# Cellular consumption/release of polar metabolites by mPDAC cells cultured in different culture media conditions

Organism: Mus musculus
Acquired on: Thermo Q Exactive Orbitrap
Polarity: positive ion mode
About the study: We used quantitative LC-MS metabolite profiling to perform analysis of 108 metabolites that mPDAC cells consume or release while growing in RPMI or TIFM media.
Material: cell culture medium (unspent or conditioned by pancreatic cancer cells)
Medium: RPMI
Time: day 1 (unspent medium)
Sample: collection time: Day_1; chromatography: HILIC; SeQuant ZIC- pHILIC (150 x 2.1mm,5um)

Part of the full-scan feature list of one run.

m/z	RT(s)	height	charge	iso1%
292.134	568	3.5e5	-	-
156.128	568	2.6e5	-	-
138.067	568	2.6e5	-	-
169.134	568	2.1e5	-	-
753.796	568	1.8e5	-	-
221.040	568	1.8e5	-	-
111.056	568	1.5e5	-	-
90.042	568	1.4e5	-	-
454.187	569	6.3e5	-	-
237.197	569	5.3e5	-	-
380.049	569	2.1e5	-	-
109.809	569	1.8e5	-	-
437.023	569	1.8e5	-	-
523.471	569	1.8e5	-	-
384.580	569	1.5e5	-	-
117.451	569	1.5e5	-	-
96.144	569	1.3e5	-	-
98.830	569	1.1e5	-	-
320.167	570	6.2e5	-	-
323.154	570	4.3e5	-	-
113.198	570	2.8e5	-	-
98.835	570	2.1e5	-	-
119.328	570	1.8e5	-	-
168.096	570	1.8e5	-	-
115.999	570	1.7e5	-	-
125.920	570	1.7e5	-	-
74.235	570	1.4e5	-	-
71.804	570	1.3e5	-	-
78.099	570	1.3e5	-	-
85.211	570	1.1e5	-	-
292.123	571	4.3e5	-	-
300.169	571	3.8e5	-	-
494.080	571	2.4e5	-	-
245.668	571	2.2e5	-	-
74.227	571	1.3e5	-	-
497.180	573	3.4e5	-	-
257.150	573	2.8e5	-	-
225.087	573	2.1e5	-	-
586.859	573	1.9e5	-	-
77.281	573	1.9e5	-	-
163.108	573	1.8e5	-	-
127.007	573	1.8e5	-	-
74.226	573	1.6e5	-	-
85.188	573	1.3e5	-	-
72.399	573	1.3e5	-	-
91.725	573	1.1e5	-	-
320.115	574	4.9e5	-	-
331.112	574	4.4e5	-	-
309.148	574	3.4e5	-	-
270.166	574	3.1e5	-	-
127.087	574	2.6e5	-	-
188.475	574	2.2e5	-	-
97.534	574	1.8e5	-	-
264.119	574	1.8e5	-	-
271.404	574	1.8e5	-	-
329.141	574	1.7e5	-	-
85.207	574	1.4e5	-	-
71.510	574	1.3e5	-	-
88.800	574	1.2e5	-	-
242.144	575	3.5e5	-	-
553.886	575	3.1e5	-	-
523.457	575	2.7e5	-	-
319.119	575	1.6e5	-	-
449.061	575	1.5e5	-	-
74.540	575	1.5e5	-	-
132.053	576	6.2e5	-	-
500.179	576	5.2e5	-	-
92.062	576	4.5e5	-	-
638.273	576	4.1e5	-	-
495.077	576	3.7e5	-	-
292.152	576	3.0e5	-	-
469.080	576	2.9e5	-	-
113.827	576	1.1e5	-	-
260.173	577	5.2e5	-	-
185.131	577	4.2e5	-	-
407.076	577	3.3e5	-	-
281.031	577	3.0e5	-	-
163.060	577	2.8e5	-	-
229.130	577	2.0e5	-	-
208.061	577	1.6e5	-	-
225.157	579	6.5e5	-	-
301.075	579	5.6e5	-	-
397.122	579	3.4e5	-	-
403.014	579	2.2e5	-	-
166.108	579	2.2e5	-	-
209.073	579	1.7e5	-	-
70.637	579	9.4e4	-	-
284.080	580	6.5e5	-	-
148.043	580	6.5e5	-	-
244.087	580	3.7e5	-	-
159.560	580	2.9e5	-	-
392.167	580	2.8e5	-	-
146.081	580	2.5e5	-	-
204.118	580	2.4e5	-	-
199.181	580	1.9e5	-	-
212.113	581	2.6e5	-	-
144.066	582	4.0e5	-	-
74.212	583	1.5e5	-	-
515.191	584	6.1e5	-	-
191.041	586	5.1e5	-	-
224.321	586	3.7e5	-	-
130.042	587	6.0e5	-	-
119.328	587	2.7e5	-	-
152.032	588	5.9e5	-	-
340.661	588	5.8e5	-	-
294.448	588	5.5e5	-	-
159.623	588	5.3e5	-	-
130.089	588	5.2e5	-	-
85.212	588	4.5e5	-	-
523.453	588	3.8e5	-	-
71.804	588	3.3e5	-	-
85.261	589	4.6e5	-	-
165.625	589	4.1e5	-	-
301.951	589	4.1e5	-	-
312.402	589	4.0e5	-	-
75.805	589	3.6e5	-	-
88.800	589	3.0e5	-	-
121.900	589	2.8e5	-	-
662.514	590	6.4e5	-	-
115.987	590	5.5e5	-	-
85.052	590	4.9e5	-	-
221.040	590	4.8e5	-	-
341.023	590	4.7e5	-	-
287.219	590	4.2e5	-	-
144.157	590	4.2e5	-	-
206.247	590	4.2e5	-	-
74.221	590	4.1e5	-	-
98.825	590	3.9e5	-	-
136.105	590	3.8e5	-	-
81.562	590	3.5e5	-	-
98.002	590	3.2e5	-	-
102.889	590	3.1e5	-	-
88.810	590	3.0e5	-	-
72.699	590	2.8e5	-	-
159.507	591	6.5e5	-	-
159.626	591	6.4e5	-	-
99.056	591	6.0e5	-	-
256.782	591	6.0e5	-	-
150.225	591	5.7e5	-	-
168.776	591	5.7e5	-	-
92.482	591	5.5e5	-	-
424.000	591	5.4e5	-	-
753.791	591	5.2e5	-	-
224.307	591	5.0e5	-	-
125.071	591	4.9e5	-	-
75.032	591	4.9e5	-	-
105.085	591	4.7e5	-	-
360.173	591	4.6e5	-	-
85.203	591	4.6e5	-	-
469.814	591	4.5e5	-	-
89.217	591	4.3e5	-	-
173.115	591	4.2e5	-	-
121.251	591	3.6e5	-	-
130.864	591	3.5e5	-	-
93.455	591	3.2e5	-	-
87.603	591	3.1e5	-	-
80.151	591	3.1e5	-	-
82.646	591	3.1e5	-	-
81.206	591	2.8e5	-	-
350.417	593	6.0e5	-	-
216.328	593	5.6e5	-	-
197.556	593	5.5e5	-	-
753.780	593	5.5e5	-	-
184.731	593	5.3e5	-	-
424.007	593	5.3e5	-	-
188.445	593	5.3e5	-	-
384.583	593	5.0e5	-	-
128.710	593	4.7e5	-	-
90.458	593	4.4e5	-	-
133.073	593	4.3e5	-	-
74.229	593	4.2e5	-	-
638.334	593	4.1e5	-	-
85.194	593	4.1e5	-	-
162.562	593	4.0e5	-	-
193.570	593	3.9e5	-	-
158.611	593	3.9e5	-	-
167.680	593	3.8e5	-	-
176.483	593	3.8e5	-	-
211.764	593	3.7e5	-	-
94.785	593	3.7e5	-	-
117.451	593	3.6e5	-	-
227.562	593	3.5e5	-	-
115.618	593	3.5e5	-	-
86.420	593	3.5e5	-	-
237.907	593	3.4e5	-	-
96.145	593	3.3e5	-	-
109.253	593	3.3e5	-	-
125.920	593	3.3e5	-	-
107.608	593	3.2e5	-	-
192.272	593	3.2e5	-	-
149.338	594	5.3e5	-	-
250.891	594	4.8e5	-	-
108.151	594	4.5e5	-	-
437.018	594	4.5e5	-	-
146.713	594	4.5e5	-	-
74.024	594	4.2e5	-	-
205.904	594	3.8e5	-	-
264.964	594	3.5e5	-	-
78.099	594	3.5e5	-	-
98.952	594	3.5e5	-	-
86.032	594	3.4e5	-	-
73.610	594	3.3e5	-	-
99.431	594	3.1e5	-	-
74.852	594	3.0e5	-	-
147.038	595	6.3e5	-	-
586.855	595	5.0e5	-	-
549.185	595	4.9e5	-	-
98.835	595	4.4e5	-	-
188.478	595	4.3e5	-	-
152.945	595	4.1e5	-	-
395.813	595	3.7e5	-	-
79.115	595	3.5e5	-	-
141.668	595	3.4e5	-	-
109.809	595	3.4e5	-	-
97.533	595	3.3e5	-	-
159.622	596	5.7e5	-	-
469.804	596	3.7e5	-	-
541.366	596	3.2e5	-	-
261.080	597	4.8e5	-	-
232.649	597	4.0e5	-	-
128.023	597	3.7e5	-	-
271.362	597	3.3e5	-	-
74.223	597	2.5e5	-	-
269.107	599	2.8e5	-	-
185.093	601	2.8e5	-	-
523.457	601	2.7e5	-	-
238.181	601	2.1e5	-	-
87.055	602	5.7e5	-	-
257.045	602	4.7e5	-	-
207.125	602	4.6e5	-	-
339.346	602	4.1e5	-	-
432.239	602	3.7e5	-	-
407.045	602	3.4e5	-	-
134.058	602	2.7e5	-	-
127.087	602	2.4e5	-	-
271.432	602	2.1e5	-	-
116.035	603	2.3e5	-	-
174.088	603	1.7e5	-	-
221.041	603	1.5e5	-	-
126.055	603	1.3e5	-	-
103.912	603	1.2e5	-	-
164.121	604	3.2e5	-	-
310.133	604	2.7e5	-	-
209.171	604	2.7e5	-	-
290.085	604	1.6e5	-	-
196.092	606	3.4e5	-	-
133.069	606	3.2e5	-	-
166.108	606	2.7e5	-	-
171.017	606	1.7e5	-	-
278.124	606	1.6e5	-	-
139.051	606	1.0e5	-	-
201.667	606	8.9e4	-	-
176.103	607	6.1e5	-	-
219.077	607	4.3e5	-	-
179.084	607	4.1e5	-	-
159.057	607	3.0e5	-	-
161.094	607	2.4e5	-	-
139.087	607	1.5e5	-	-
433.242	607	1.2e5	-	-
172.990	608	4.5e5	-	-
177.025	608	3.1e5	-	-
186.107	608	2.9e5	-	-
165.114	608	2.7e5	-	-
178.123	608	2.1e5	-	-
150.113	608	1.6e5	-	-
192.935	608	6.6e4	-	-
90.074	609	2.8e5	-	-
143.082	609	1.7e5	-	-
154.045	609	1.5e5	-	-
181.090	609	9.3e4	-	-
85.052	609	8.8e4	-	-
245.150	609	8.0e4	-	-
125.071	610	3.0e5	-	-
195.122	610	2.2e5	-	-
129.055	610	1.5e5	-	-
128.954	610	1.3e5	-	-
348.148	610	1.1e5	-	-
144.066	612	3.0e5	-	-
191.041	612	2.4e5	-	-
115.088	612	1.9e5	-	-
170.118	612	1.0e5	-	-
356.372	612	9.2e4	-	-
370.220	612	8.8e4	-	-
172.097	612	8.8e4	-	-
227.125	613	5.4e5	-	-
156.114	613	4.3e5	-	-
91.058	613	2.8e5	-	-
286.153	613	2.3e5	-	-
107.081	613	1.9e5	-	-
152.102	613	1.8e5	-	-
112.087	613	1.2e5	-	-
170.129	613	1.0e5	-	-
201.087	613	1.0e5	-	-
220.134	613	9.6e4	-	-
336.326	613	8.9e4	-	-
203.053	614	5.9e5	-	-
151.048	614	3.0e5	-	-
244.080	614	2.5e5	-	-
244.191	614	1.6e5	-	-
210.098	614	1.4e5	-	-
204.111	614	1.4e5	-	-
246.243	614	1.2e5	-	-
183.113	614	1.1e5	-	-
163.094	614	9.7e4	-	-
230.124	614	8.6e4	-	-
123.056	614	8.2e4	-	-
210.138	615	3.0e5	-	-
153.024	615	2.9e5	-	-
147.062	615	2.9e5	-	-
150.087	615	2.6e5	-	-
108.056	615	2.1e5	-	-
283.122	615	1.1e5	-	-
314.147	615	1.0e5	-	-
228.196	616	6.0e5	-	-
248.135	616	2.8e5	-	-
209.134	616	2.1e5	-	-
247.141	616	1.4e5	-	-
213.124	616	1.3e5	-	-
340.107	616	1.2e5	-	-
310.238	616	8.3e4	-	-
151.097	616	7.9e4	-	-
110.057	616	7.7e4	-	-
318.124	618	5.2e5	-	-
241.155	618	4.8e5	-	-
147.092	618	2.9e5	-	-
157.074	618	2.7e5	-	-
150.014	618	2.4e5	-	-
283.209	618	1.9e5	-	-
88.040	618	1.8e5	-	-
314.135	618	1.1e5	-	-
463.884	618	1.0e5	-	-
235.081	618	9.9e4	-	-
306.182	618	9.5e4	-	-
212.128	618	8.6e4	-	-
259.191	618	6.8e4	-	-
164.092	619	5.5e5	-	-
212.140	619	3.0e5	-	-
110.072	619	2.6e5	-	-
91.050	619	2.3e5	-	-
175.119	619	1.8e5	-	-
317.146	619	1.8e5	-	-
215.103	619	1.4e5	-	-
195.088	619	1.4e5	-	-
510.311	619	1.4e5	-	-
243.062	619	1.4e5	-	-
173.116	619	1.0e5	-	-
116.071	620	2.1e5	-	-
173.092	620	2.0e5	-	-
187.108	620	1.9e5	-	-
175.108	620	1.8e5	-	-
215.095	620	1.4e5	-	-
213.094	620	1.4e5	-	-
107.608	620	9.2e4	-	-
221.080	621	4.3e5	-	-
292.152	621	4.0e5	-	-
77.043	621	2.5e5	-	-
282.169	621	2.3e5	-	-
117.066	621	2.0e5	-	-
192.127	621	1.5e5	-	-
188.494	621	1.1e5	-	-
111.064	621	1.1e5	-	-
226.181	621	1.1e5	-	-
360.172	621	9.1e4	-	-
130.046	622	4.4e5	-	-
199.108	622	3.0e5	-	-
214.100	622	2.9e5	-	-
212.085	622	2.5e5	-	-
95.061	622	2.0e5	-	-
137.071	622	1.9e5	-	-
257.150	622	1.7e5	-	-
164.067	622	1.7e5	-	-
242.078	622	1.6e5	-	-
337.146	622	1.6e5	-	-
159.453	622	1.3e5	-	-
175.090	622	1.2e5	-	-
395.815	622	9.9e4	-	-
199.145	622	9.0e4	-	-
153.067	623	4.0e5	-	-
349.112	623	2.8e5	-	-
153.098	623	2.4e5	-	-
305.148	623	1.8e5	-	-
753.780	623	1.4e5	-	-
255.187	623	1.4e5	-	-
121.901	623	1.1e5	-	-
98.785	623	1.1e5	-	-
74.213	623	1.0e5	-	-
115.018	623	7.9e4	-	-
343.096	623	7.8e4	-	-
70.636	623	7.3e4	-	-
86.032	623	6.6e4	-	-
175.060	625	4.3e5	-	-
153.092	625	4.1e5	-	-
153.059	625	3.2e5	-	-
370.276	625	2.6e5	-	-
153.128	625	2.4e5	-	-
212.106	625	2.3e5	-	-
79.029	625	2.3e5	-	-
238.135	625	1.9e5	-	-
92.482	625	1.4e5	-	-
301.951	625	1.2e5	-	-
